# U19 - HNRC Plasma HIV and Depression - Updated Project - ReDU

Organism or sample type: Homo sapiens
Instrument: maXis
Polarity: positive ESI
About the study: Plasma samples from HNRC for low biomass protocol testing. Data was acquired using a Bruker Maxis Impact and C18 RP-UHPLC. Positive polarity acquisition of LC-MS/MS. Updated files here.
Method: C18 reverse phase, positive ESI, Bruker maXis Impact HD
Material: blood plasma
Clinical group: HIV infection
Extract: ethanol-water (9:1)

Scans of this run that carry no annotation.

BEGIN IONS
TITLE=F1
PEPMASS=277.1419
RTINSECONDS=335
84.9615 4
128.0606 3
171.0391 3
173.0527 7
201.0152 4
201.0465 100
202.0487 7
219.0573 46
END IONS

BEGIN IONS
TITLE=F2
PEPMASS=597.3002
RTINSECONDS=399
95.0849 8
98.9850 6
107.0852 8
135.1179 6
155.0116 24
263.2412 7
335.0729 5
337.2736 100
338.2761 22
339.2827 4
END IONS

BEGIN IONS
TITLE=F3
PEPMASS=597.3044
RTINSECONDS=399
81.0702 5
95.0847 6
98.9854 4
109.1015 8
135.1159 4
137.0957 4
155.0122 13
261.0419 6
337.2738 100
338.2802 20
END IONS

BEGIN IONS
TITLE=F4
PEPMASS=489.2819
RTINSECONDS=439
119.0883 5
341.1787 13
343.1920 3
359.1851 9
419.1758 9
489.2819 100
END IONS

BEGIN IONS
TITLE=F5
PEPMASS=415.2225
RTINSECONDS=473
176.9925 23
415.2217 100
END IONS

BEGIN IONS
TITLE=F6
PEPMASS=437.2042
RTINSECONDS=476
98.9841 5
124.9384 12
155.0116 4
180.9617 3
437.2054 100
END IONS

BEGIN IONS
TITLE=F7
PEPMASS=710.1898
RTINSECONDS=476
344.0503 39
346.0425 10
362.0593 32
430.1220 67
431.1268 11
432.1181 14
448.1319 100
449.1357 25
450.1306 27
710.1841 27
END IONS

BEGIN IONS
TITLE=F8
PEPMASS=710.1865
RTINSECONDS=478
344.0496 60
346.0471 19
362.0579 54
364.0573 17
430.1208 77
432.1202 25
448.1333 100
449.1360 28
450.1293 37
710.1890 34
END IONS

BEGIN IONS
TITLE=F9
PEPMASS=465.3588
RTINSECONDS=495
207.0320 21
223.0642 39
224.0637 20
225.0433 81
226.0433 22
281.0514 38
285.0107 14
299.0616 100
300.0641 24
301.0605 20
END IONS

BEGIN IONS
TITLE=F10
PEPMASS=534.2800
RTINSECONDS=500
105.0708 3
113.0162 4
130.0415 100
131.0431 6
157.0991 3
294.2471 4
371.2569 3
497.3211 3
531.3725 9
532.3712 4
END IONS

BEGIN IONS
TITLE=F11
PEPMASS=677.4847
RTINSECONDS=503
351.2268 2
353.2688 5
677.4806 100
END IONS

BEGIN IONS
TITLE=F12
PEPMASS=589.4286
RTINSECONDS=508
211.0922 5
343.2014 6
558.0121 7
587.4125 6
589.4280 100
END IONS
